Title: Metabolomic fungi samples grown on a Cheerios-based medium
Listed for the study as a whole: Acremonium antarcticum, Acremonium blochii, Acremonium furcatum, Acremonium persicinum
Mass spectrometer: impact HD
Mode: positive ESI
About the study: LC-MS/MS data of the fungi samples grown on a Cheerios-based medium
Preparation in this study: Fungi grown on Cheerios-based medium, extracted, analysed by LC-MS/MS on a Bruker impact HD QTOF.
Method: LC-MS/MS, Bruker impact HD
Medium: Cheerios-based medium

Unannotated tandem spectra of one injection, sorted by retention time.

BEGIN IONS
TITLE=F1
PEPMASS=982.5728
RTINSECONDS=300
199.109 6
270.143 8
282.182 21
355.200 37
356.202 12
395.267 12
447.235 6
454.268 57
455.271 13
456.280 6
523.326 15
582.320 8
651.385 13
667.380 24
668.378 17
669.392 10
752.428 30
753.425 15
816.501 7
817.492 6
824.472 4
837.485 46
838.486 19
839.491 6
841.492 100
842.494 61
843.500 12
924.520 5
END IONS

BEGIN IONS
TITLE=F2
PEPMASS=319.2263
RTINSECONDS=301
97.066 6
98.071 7
101.060 7
109.067 7
113.063 9
121.106 9
123.081 12
127.074 6
136.905 6
149.098 6
152.068 5
167.109 6
195.030 5
203.107 8
282.315 21
319.225 100
END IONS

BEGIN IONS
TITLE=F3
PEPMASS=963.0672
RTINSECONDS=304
211.146 5
270.147 18
296.198 21
355.199 38
356.202 9
370.208 4
408.224 10
409.282 11
440.251 51
441.256 12
454.267 13
537.339 12
653.362 39
654.367 16
655.378 4
665.403 7
666.413 5
694.445 5
738.415 34
739.421 14
799.480 7
816.497 100
817.501 49
818.497 16
823.469 46
824.466 26
825.475 8
910.503 9
END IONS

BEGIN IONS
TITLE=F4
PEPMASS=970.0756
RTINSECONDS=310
211.146 5
270.146 16
296.199 16
355.197 48
356.203 9
371.226 4
408.223 6
409.283 10
454.267 66
455.272 13
456.283 6
537.340 11
538.344 5
582.329 9
665.399 7
667.378 37
668.380 8
669.390 6
752.430 31
753.433 11
754.437 4
816.497 100
817.499 41
818.503 13
837.479 35
838.485 16
839.482 5
924.517 4
END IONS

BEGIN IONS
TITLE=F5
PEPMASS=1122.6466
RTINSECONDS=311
123.043 5
181.082 4
270.145 7
355.200 48
356.203 10
454.268 100
455.268 21
582.323 7
667.376 43
668.385 14
669.372 4
752.433 44
753.432 15
754.426 6
837.480 48
838.481 19
924.510 7
925.526 4
1122.634 4
END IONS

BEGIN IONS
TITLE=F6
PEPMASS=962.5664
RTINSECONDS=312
199.112 5
270.146 14
282.181 21
355.199 54
356.202 11
391.199 6
395.266 8
408.225 6
454.267 64
455.273 24
456.278 8
523.323 7
524.327 5
582.327 7
651.387 12
652.391 6
667.375 34
668.378 13
669.391 6
752.427 33
753.433 14
802.483 100
803.484 51
804.486 16
837.483 37
838.484 19
839.487 6
924.517 4
END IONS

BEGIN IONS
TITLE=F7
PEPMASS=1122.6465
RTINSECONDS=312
123.046 6
127.042 6
223.094 5
253.179 4
255.126 4
270.147 18
271.137 5
313.143 5
355.197 58
356.200 14
425.177 4
440.406 9
454.268 100
455.269 42
456.272 7
582.334 12
659.343 6
667.374 38
668.392 16
669.377 9
687.274 4
752.429 44
753.426 18
837.481 59
838.484 32
839.484 8
924.508 14
1122.648 12
END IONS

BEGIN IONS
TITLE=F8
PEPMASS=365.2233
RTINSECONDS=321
131.087 6
163.052 49
164.054 5
181.062 100
182.065 11
187.151 6
END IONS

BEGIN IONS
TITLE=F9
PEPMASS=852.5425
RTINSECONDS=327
322.275 29
323.280 9
350.270 82
351.275 16
421.342 11
449.339 100
450.343 35
451.351 5
534.391 75
535.393 19
605.430 19
606.431 10
706.479 7
834.534 7
END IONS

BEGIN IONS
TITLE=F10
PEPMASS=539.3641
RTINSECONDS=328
84.082 53
93.073 6
123.042 8
123.081 11
125.059 6
137.061 9
137.096 9
163.074 7
181.084 13
183.176 8
193.082 6
197.083 7
221.118 11
223.095 9
237.108 12
253.097 7
265.111 7
267.122 11
279.120 13
295.119 8
295.155 9
308.260 11
322.277 100
323.279 24
350.270 57
351.288 8
537.275 7
539.364 96
END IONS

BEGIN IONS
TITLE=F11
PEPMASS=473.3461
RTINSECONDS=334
99.046 2
101.061 2
113.061 2
123.080 3
125.100 2
133.101 2
137.058 3
139.079 3
139.112 2
149.132 2
151.074 2
159.066 2
169.087 3
179.105 2
181.083 2
193.084 2
195.102 3
197.081 2
207.067 2
209.079 2
223.094 2
225.076 2
227.089 2
237.112 4
255.122 2
267.118 2
470.447 2
473.346 100
END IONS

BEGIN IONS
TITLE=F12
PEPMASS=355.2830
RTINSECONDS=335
95.086 6
97.067 7
107.088 4
109.101 10
111.045 6
113.062 4
121.066 4
121.103 5
123.080 6
123.117 11
125.095 4
133.067 3
137.060 7
137.098 6
141.093 3
145.103 5
165.050 4
177.166 4
183.070 5
189.162 4
193.126 6
209.080 7
235.139 4
295.157 6
321.285 5
353.165 4
353.198 4
355.283 100
END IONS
